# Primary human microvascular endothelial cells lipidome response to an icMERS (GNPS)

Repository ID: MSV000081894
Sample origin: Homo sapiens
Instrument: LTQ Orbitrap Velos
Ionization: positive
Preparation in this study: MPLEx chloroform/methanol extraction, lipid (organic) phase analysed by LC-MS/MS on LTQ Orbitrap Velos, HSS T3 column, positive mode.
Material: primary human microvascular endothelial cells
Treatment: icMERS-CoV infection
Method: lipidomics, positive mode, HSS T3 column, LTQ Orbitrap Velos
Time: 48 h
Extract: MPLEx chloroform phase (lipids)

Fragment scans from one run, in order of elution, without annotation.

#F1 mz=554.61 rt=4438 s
282.2999;2.09|283.3314;3.06|357.4366;100.00|358.3810;83.30|521.6160;3.32|535.5792;3.13

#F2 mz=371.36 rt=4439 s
95.0852;1.03|109.1010;0.89|135.1170;1.16|136.1199;1.17|147.1158;1.03|148.1198;1.61|149.1319;0.89|150.1357;1.08|161.1324;1.34|162.1356;1.32|163.1384;0.83|176.1512;0.90|190.1666;0.74|216.1819;1.02|244.2135;1.68|245.2166;0.84|258.2297;0.87|260.2440;1.11|261.2473;1.42|286.3092;0.84|289.2785;0.73|371.3573;100.00

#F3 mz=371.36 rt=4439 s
135.1058;36.95|136.1375;47.78|147.1025;36.37|148.1301;39.10|149.1359;44.57|161.1516;42.87|162.1694;52.82|190.1517;43.35|204.1901;46.75|205.1887;40.50|231.2401;36.40|234.2171;48.69|235.2223;48.66|244.2597;100.00|245.2322;72.25|258.2762;58.89|259.2823;80.15|260.2945;47.63|274.3331;39.74|275.2692;38.68|288.2791;47.97|289.2828;64.48

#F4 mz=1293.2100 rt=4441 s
597.0197;5.57|653.7415;5.42|666.6602;9.07|787.7587;6.95|997.1962;6.45|1009.5272;6.17|1020.3149;5.67|1039.8591;6.60|1041.7644;17.90|1141.6221;9.06|1165.4237;5.66|1203.3530;5.71|1210.1044;6.81|1217.3062;6.23|1223.2091;7.21|1233.9032;9.31|1235.4390;13.55|1243.9430;5.62|1257.5031;19.60|1264.1598;10.30|1275.3564;100.00|1276.3164;7.93

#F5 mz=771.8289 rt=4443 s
379.4647;6.54|393.4684;7.78|407.4704;7.24|477.5278;8.78|491.5725;8.01|505.5851;8.39|519.7158;7.11|533.7715;7.10|547.6134;7.92|561.6688;9.61|575.7559;6.40|589.6862;11.85|603.7424;10.09|617.7479;8.56|631.7735;10.05|645.8121;10.79|659.8026;10.24|673.8353;11.23|687.8516;14.03|701.8517;13.85|715.9537;13.23|753.9471;100.00

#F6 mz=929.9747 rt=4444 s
606.6041;2.57|870.0098;2.18|874.0266;3.72|876.1060;2.26|884.1722;2.40|894.2433;11.70|895.0513;12.48|896.0549;4.93|902.1223;2.11|911.1857;5.35|912.0684;48.54|913.0176;100.00

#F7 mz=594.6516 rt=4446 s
272.3273;100.00|282.3300;2.78|300.3540;28.78|310.3586;2.29|338.4201;6.51|340.4162;4.45|352.4092;3.60|356.4249;7.89|436.5256;2.25|506.5930;2.52

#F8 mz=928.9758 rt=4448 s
605.6542;3.16|627.7445;2.62|629.7401;4.89|655.7606;2.67|785.9868;2.22|855.1252;2.23|871.1926;2.68|873.0209;9.75|876.1284;2.21|883.1089;2.57|893.0669;5.12|894.0378;17.41|910.1024;4.24|911.1965;53.96|912.1005;100.00

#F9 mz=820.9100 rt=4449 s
506.8032;5.02|507.8115;7.71|534.7410;3.93|535.7776;8.12|562.7838;12.09|563.8110;25.62|590.9094;5.23|591.8685;9.23|802.1047;100.00

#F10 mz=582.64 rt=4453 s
324.3607;0.60|325.3648;1.31|338.3777;11.52|339.3808;30.08|340.3841;21.50|409.4588;1.93|410.4615;2.55|451.5054;1.79|452.5090;3.75|493.5526;1.89|494.5555;6.02|563.6299;1.09|564.6358;0.96|582.6442;100.00

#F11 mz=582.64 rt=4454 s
301.3540;100.00|302.3461;47.88|338.4162;21.24|340.4153;33.41|410.4720;7.26|452.6656;9.94|493.6557;8.32|563.7079;13.09|564.6998;12.14

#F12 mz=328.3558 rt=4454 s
251.0300;5.08|253.0646;4.77|310.3429;100.00

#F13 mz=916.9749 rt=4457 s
843.0551;3.10|863.9999;11.97|882.0139;100.00|898.0181;2.45|899.1218;15.42|900.0504;24.40

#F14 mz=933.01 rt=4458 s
577.6863;6.84|594.7700;2.79|603.5261;4.78|605.5986;19.84|631.6187;10.72|632.6870;2.65|633.6272;17.41|659.6382;10.08|661.6878;2.90|687.7980;4.03|857.1332;4.19|857.9904;3.74|869.8775;2.70|872.0729;2.68|875.0987;2.70|877.8362;5.31|879.9940;26.17|897.0187;6.46|898.0617;88.87|914.2438;8.17|915.2471;53.08|916.0565;100.00

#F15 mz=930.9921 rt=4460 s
217.1459;5.44|283.3415;4.24|311.2830;4.50|339.3306;5.04|562.9580;3.73|604.7319;5.72|607.6854;3.77|629.6773;3.77|630.5955;5.95|631.6519;4.04|632.7325;15.19|634.7653;4.70|675.9215;4.05|871.0066;11.57|872.1728;6.49|876.0759;6.43|879.0606;8.90|896.2614;10.06|897.1038;61.64|913.3698;16.08|914.2808;79.13|915.0855;100.00

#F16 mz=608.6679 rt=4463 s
272.2942;0.52|282.3149;13.15|286.3096;0.88|296.3304;4.17|300.3254;1.39|352.3932;4.48|356.3881;0.56|436.4864;1.37|478.5330;0.62|520.5804;1.17|590.6583;3.96|591.6625;0.91|608.6689;100.00

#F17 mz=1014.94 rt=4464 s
603.6483;15.30|631.6810;9.77|659.7203;72.41|687.7427;100.00|689.7179;2.24|713.7546;3.16|715.7678;56.98|743.7967;3.07|980.0107;2.08|997.9999;34.52

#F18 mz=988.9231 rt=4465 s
577.6107;30.44|603.6387;28.15|605.6439;45.78|631.7142;2.56|633.7006;76.22|659.6783;2.79|661.7301;27.47|687.7810;44.38|689.7441;100.00|715.7836;59.47|717.7768;2.80|743.8374;3.24|971.9987;35.25

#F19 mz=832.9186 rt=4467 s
342.3778;6.25|520.6879;8.71|576.7311;11.14|577.8041;4.44|590.7161;7.22|734.8785;4.40|798.0484;4.98|814.9797;66.73|815.9738;100.00

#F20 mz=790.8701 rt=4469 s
426.3974;7.27|534.6246;5.39|535.5846;3.06|552.6529;2.02|592.7083;5.61|605.6420;12.65|730.9015;3.68|744.9266;4.23|755.8254;3.17|756.9314;5.18|772.8600;32.02|773.8713;100.00

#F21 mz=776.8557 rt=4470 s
97.1009;1.06|111.1166;0.77|184.0732;0.69|216.2318;1.74|244.2624;0.78|254.2843;1.52|268.2994;4.37|272.2944;16.22|273.2989;0.69|282.3151;3.88|296.3305;8.62|300.3255;33.59|301.3285;1.72|328.3569;1.20|338.3781;1.04|354.3727;1.10|356.3880;5.61|730.8285;0.81|758.8474;4.98|759.8496;0.93|776.8569;100.00

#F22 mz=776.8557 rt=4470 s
272.2756;10.34|282.2685;2.39|296.3164;3.84|300.3026;27.85|301.3552;2.54|356.4047;9.54|730.9084;2.92|758.9358;38.32|759.8740;100.00

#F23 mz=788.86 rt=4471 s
184.0857;13.05|464.5481;3.33|477.7382;2.53|478.6649;3.16|519.6534;4.51|520.6276;3.86|522.5930;2.51|578.7625;2.83|603.6521;4.22|670.9344;2.52|688.8273;2.21|729.1309;2.25|730.9096;7.91|743.0202;2.46|752.9461;10.06|754.0004;17.54|754.9904;10.96|758.0597;6.77|760.0903;3.82|770.0479;7.75|770.9608;83.87|771.9520;100.00

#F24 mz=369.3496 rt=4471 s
95.0850;21.75|107.0852;10.25|109.1008;28.20|121.1007;13.18|123.1164;14.88|133.1008;11.99|135.1165;35.33|147.1165;51.90|149.1321;21.35|161.1320;42.87|163.1477;11.57|175.1477;20.09|189.1633;11.16|201.1635;10.39|203.1789;10.84|215.1789;15.39|229.1944;8.14|233.2254;8.85|243.2101;15.12|257.2255;10.46|259.2417;15.48|369.3510;100.00

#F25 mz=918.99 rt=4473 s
323.3789;3.93|324.3269;3.34|594.7824;3.57|595.7299;5.71|651.8243;4.03|652.7767;2.18|845.0653;2.22|866.0267;12.57|883.1552;6.89|884.0585;100.00|900.3666;3.17|901.2274;12.27|902.0699;53.27

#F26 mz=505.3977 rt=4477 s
109.1353;35.16|111.1355;27.41|123.1527;38.03|127.0748;30.30|137.1053;71.62|151.1433;77.89|205.1631;36.81|249.2587;39.78|281.1922;25.35|295.3143;26.29|393.2076;40.03|403.4408;53.60|417.1578;55.32|420.0071;27.29|435.5304;33.03|445.5474;52.73|447.4815;77.12|448.8645;27.76|475.1595;22.76|478.4010;66.86|486.7409;42.23|488.5179;100.00

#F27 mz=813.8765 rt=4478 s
421.4832;9.13|491.4822;7.37|505.5375;9.44|519.5944;9.11|533.5671;7.74|547.5854;9.61|561.6476;9.69|575.6987;10.78|589.7339;10.42|603.6881;10.03|617.7037;8.81|631.7653;10.64|645.7661;10.58|659.8473;10.70|673.8448;11.92|687.7655;13.36|701.8375;8.72|715.8971;11.21|729.8973;14.16|743.8693;11.28|757.9087;14.82|795.9409;100.00

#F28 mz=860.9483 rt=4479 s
225.2161;2.31|370.4471;5.61|576.7515;3.02|577.7893;3.96|604.6914;2.01|650.7925;7.14|826.0034;2.91|842.2362;6.82|843.7753;100.00|844.5565;3.05

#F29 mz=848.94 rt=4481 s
534.5964;4.01|535.5995;8.16|536.6034;2.12|563.6312;1.15|577.6467;1.02|590.6586;5.93|591.6625;15.87|592.6661;5.04|595.6573;1.41|829.9292;10.01|830.9331;4.72|846.9377;1.00|848.9406;100.00

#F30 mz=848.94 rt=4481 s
535.0113;10.70|536.0236;13.52|590.8362;14.46|591.8774;37.39|829.6311;6.28|830.2376;100.00

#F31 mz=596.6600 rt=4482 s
356.4758;35.57|357.4484;100.00|358.4304;65.81

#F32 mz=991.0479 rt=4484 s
579.6134;28.28|591.5413;18.79|592.7358;25.30|604.5511;19.98|634.7894;12.47|635.5658;14.75|663.6116;21.75|689.7405;47.67|691.7321;61.83|693.7209;15.15|703.7493;30.76|717.7896;27.70|720.7878;17.00|908.1674;18.39|920.1717;14.40|926.1077;40.79|928.1703;16.34|934.9226;13.82|938.0940;34.35|956.1069;22.93|972.9774;100.00|974.0172;49.02

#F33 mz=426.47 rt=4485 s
85.0736;4.53|97.1013;4.42|155.1324;5.64|338.3558;10.37|342.3810;84.80|366.2867;6.90|368.1868;3.29|408.4969;100.00

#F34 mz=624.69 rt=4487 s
282.3151;2.06|283.3169;2.50|297.3335;2.67|300.3253;51.71|301.3285;100.00|302.3321;43.33|311.3485;2.23|328.3572;3.90|329.3603;4.85|338.3773;16.54|339.3806;35.06|340.3841;18.57|494.5571;2.81|535.5978;2.04|536.6022;8.61|624.6963;27.00

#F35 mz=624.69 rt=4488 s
302.3297;100.00|329.3990;3.87|338.3820;9.30|339.4112;14.29|340.3865;2.46|493.6804;2.43|535.6555;7.51|536.6495;3.34

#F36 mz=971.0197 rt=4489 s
686.7024;2.81|690.8439;2.82|702.8701;2.76|744.7408;3.43|827.3904;3.46|828.1469;8.69|869.1383;3.93|895.1827;2.97|897.1884;2.48|911.1338;5.98|913.2332;8.11|914.9484;31.44|918.1417;2.76|925.2218;3.87|929.0745;2.90|935.1619;11.92|936.1381;15.51|937.2089;3.59|939.1776;3.60|941.0054;3.73|953.0808;100.00|954.0779;18.86

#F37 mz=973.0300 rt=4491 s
617.7140;3.73|618.7747;4.15|634.9949;4.60|648.8451;3.98|650.7341;3.98|662.7643;4.29|664.7654;25.25|676.8672;3.60|716.8712;3.98|817.9845;5.33|899.1971;6.03|912.9294;9.69|917.0013;8.79|920.1691;5.16|927.1500;5.57|928.2980;4.89|937.0232;13.21|938.1746;36.84|938.9647;5.04|941.1799;3.57|955.0439;100.00|956.1533;35.06

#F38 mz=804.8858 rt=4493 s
272.2957;7.16|282.2945;7.86|296.3683;13.56|300.3426;100.00|301.3366;13.09|328.3956;6.82|356.4278;7.81|758.9615;5.15|785.9676;3.54|786.9959;66.08|787.9230;80.33

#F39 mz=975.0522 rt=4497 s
217.1152;5.79|511.5264;3.47|651.6268;10.02|653.7192;6.70|675.7521;5.68|676.7705;3.45|736.8316;3.58|852.9721;3.20|887.9791;2.98|896.0735;3.30|899.2196;6.55|900.6406;3.93|904.9775;4.23|914.9762;5.73|916.9822;5.06|919.0287;11.48|919.9531;12.13|922.0541;22.70|923.6623;2.96|939.9707;49.62|957.1257;100.00|958.1039;97.89

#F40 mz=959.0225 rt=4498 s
885.1982;2.86|906.1032;14.87|923.4638;5.90|924.1246;100.00|940.1973;2.15|941.1724;8.61|942.1113;28.56

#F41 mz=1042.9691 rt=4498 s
95.0849;11.51|97.1007;8.70|109.1007;8.95|111.1166;4.36|121.1006;8.76|123.1163;7.62|135.1163;8.09|137.1320;2.48|149.1320;5.27|163.1471;2.38|275.2718;2.63|293.2827;8.20|303.3030;4.11|321.3138;15.95|395.3509;3.62|631.5610;2.10|659.5928;3.30|687.6257;100.00|715.6578;59.08|743.6881;5.11

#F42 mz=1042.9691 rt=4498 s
631.6102;3.21|659.6712;5.86|687.6802;100.00|715.7065;73.58|743.7868;7.87|1025.2990;6.84|1026.0673;22.00

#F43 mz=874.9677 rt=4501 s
225.2475;2.18|342.3295;4.65|356.2857;2.67|522.7079;3.88|523.6907;2.27|534.6962;2.19|562.7294;3.99|575.5977;14.15|577.6320;6.63|578.6754;4.90|579.7626;4.14|590.7585;3.10|594.7007;2.17|601.5609;6.74|603.7129;4.24|618.8204;2.19|777.0060;3.26|839.0696;2.15|840.0020;7.93|856.3795;8.79|857.2250;44.35|858.0045;100.00

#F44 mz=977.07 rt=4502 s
675.7157;2.01|677.8246;3.66|703.8985;3.33|879.9966;3.31|921.9396;27.64|924.2705;2.48|928.0215;3.44|941.2166;14.37|942.1790;11.49|958.6688;14.04|959.3207;100.00|960.1846;13.81

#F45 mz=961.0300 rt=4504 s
661.6307;2.59|687.8015;3.17|907.9752;15.92|926.0021;100.00|942.5297;4.70|943.3905;11.04|944.0164;53.12|961.0436;8.35

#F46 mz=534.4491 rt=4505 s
284.3385;100.00|296.3624;12.45|516.5455;7.77|517.3645;7.14

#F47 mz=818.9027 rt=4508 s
300.3743;2.88|580.6511;3.71|772.9371;4.59|801.0938;27.80|801.9470;100.00

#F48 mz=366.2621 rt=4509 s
110.0920;6.53|145.0588;5.25|197.2099;6.00|227.2651;12.60|237.2661;10.97|276.2888;7.22|281.3532;10.02|283.2740;7.06|297.1968;9.22|305.3238;5.31|306.3185;12.34|309.1328;100.00|310.3798;7.22|311.1742;23.43|322.1612;34.79|330.3212;13.84|331.3454;12.47|340.1111;61.43|341.3146;7.77|348.3251;62.06|349.4116;41.89|357.6550;5.79

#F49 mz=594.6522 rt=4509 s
282.3148;19.95|286.3097;2.49|300.3250;2.36|356.3880;3.90|520.5800;15.90|538.5904;100.00

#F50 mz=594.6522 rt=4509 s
282.3275;3.25|300.3730;3.88|356.4284;27.98|520.6382;5.89|538.6409;100.00|539.2831;3.08|576.6940;3.00

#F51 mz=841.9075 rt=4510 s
435.4317;3.67|517.6516;7.15|533.6335;5.51|547.6243;6.75|561.7313;7.28|575.7617;6.22|589.6644;11.57|603.7839;6.40|617.7289;7.80|631.8488;5.33|645.8183;6.76|659.8054;7.07|673.8477;5.92|687.9432;8.22|701.8367;6.62|715.8860;8.88|729.9573;7.21|743.9817;6.74|757.9066;11.77|771.9928;9.14|785.9553;7.56|823.9807;100.00

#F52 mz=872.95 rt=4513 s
340.3532;2.32|548.6935;2.72|560.6190;2.27|573.5657;2.07|575.5571;3.95|599.6102;3.51|687.7536;2.39|746.8716;2.76|774.8179;12.19|788.8763;2.61|814.8386;2.64|837.1119;5.85|837.9772;13.83|838.9095;3.68|854.1680;2.31|854.9940;52.63|855.9304;100.00

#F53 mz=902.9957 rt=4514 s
197.1904;2.20|300.3760;2.53|547.6068;2.92|575.5803;2.96|601.5443;2.30|603.5305;22.10|605.6199;2.28|650.7860;4.64|867.9764;3.98|884.1976;8.73|885.0965;29.22|885.9625;100.00

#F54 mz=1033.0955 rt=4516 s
731.8922;16.63|732.7977;10.60|733.7464;13.23|761.8772;16.46|908.2401;10.14|926.1998;10.32|945.2090;9.89|950.2231;9.96|962.2281;15.86|966.3110;12.69|968.2959;32.95|970.3168;15.76|977.0202;18.53|980.2771;25.79|982.2330;11.51|984.1509;10.70|991.1605;7.43|997.3223;10.72|998.2117;25.79|999.8740;22.11|1015.3319;100.00|1016.2803;22.79

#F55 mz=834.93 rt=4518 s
184.0562;3.17|368.3921;3.78|534.8473;3.08|535.5565;12.23|548.9128;3.10|549.6432;7.25|554.7438;4.05|561.5992;3.88|563.6190;13.83|576.6700;7.46|638.1629;3.55|638.8831;7.86|662.7974;5.29|680.7491;100.00|744.8044;10.42|755.6486;3.46|778.8422;3.93|788.8675;7.26|799.6677;4.70|805.1555;2.99|817.0639;38.13|817.9747;64.75

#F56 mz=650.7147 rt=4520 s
282.3091;2.64|300.3533;5.97|328.3954;100.00|338.4084;3.83|356.4023;2.72|370.4093;15.72|408.4861;3.50|412.4526;24.16|454.5193;17.48|496.5887;15.71|594.7036;4.38

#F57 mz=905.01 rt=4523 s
356.4137;6.29|370.4507;2.40|549.6845;2.03|577.6999;5.08|603.6882;8.89|604.6747;4.44|605.6634;22.27|607.7921;2.99|631.6296;2.11|886.0267;7.60|887.2100;31.69|888.0891;100.00

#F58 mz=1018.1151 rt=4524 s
551.5817;2.15|605.6559;7.51|607.6374;2.96|633.6408;4.40|635.7780;2.78|661.6401;2.84|663.8199;2.82|689.8755;4.88|691.8250;3.84|717.7747;11.10|719.8411;6.32|731.8482;2.65|745.8251;9.42|963.2504;5.00|964.0673;7.89|966.2341;2.93|970.2363;2.46|983.1800;8.74|984.2289;6.78|1001.1525;100.00|1002.1568;6.44

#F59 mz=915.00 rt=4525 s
536.6524;5.47|578.5966;5.90|648.6381;4.64|704.8376;5.25|732.8734;3.71|746.8907;5.54|774.9245;6.70|788.8943;8.92|817.0466;25.15|830.9398;8.85|840.9698;4.30|854.9088;3.67|857.0100;6.46|858.9680;11.91|873.0912;8.20|879.0193;10.56|880.0405;37.21|881.0708;4.90|883.0005;6.40|896.3589;9.63|897.0416;75.24|898.0378;100.00

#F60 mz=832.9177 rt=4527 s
111.1165;3.01|112.0315;3.08|184.0730;57.23|247.2809;3.81|272.2931;9.64|300.3251;18.05|328.3552;8.95|356.3877;14.50|374.0164;3.31|428.6756;2.91|487.0196;3.21|571.6794;3.53|607.8227;3.05|627.9676;3.66|715.6874;2.92|716.7947;3.78|780.6252;4.51|786.8787;5.46|809.2629;3.58|814.9127;10.77|819.4838;3.04|832.9188;100.00
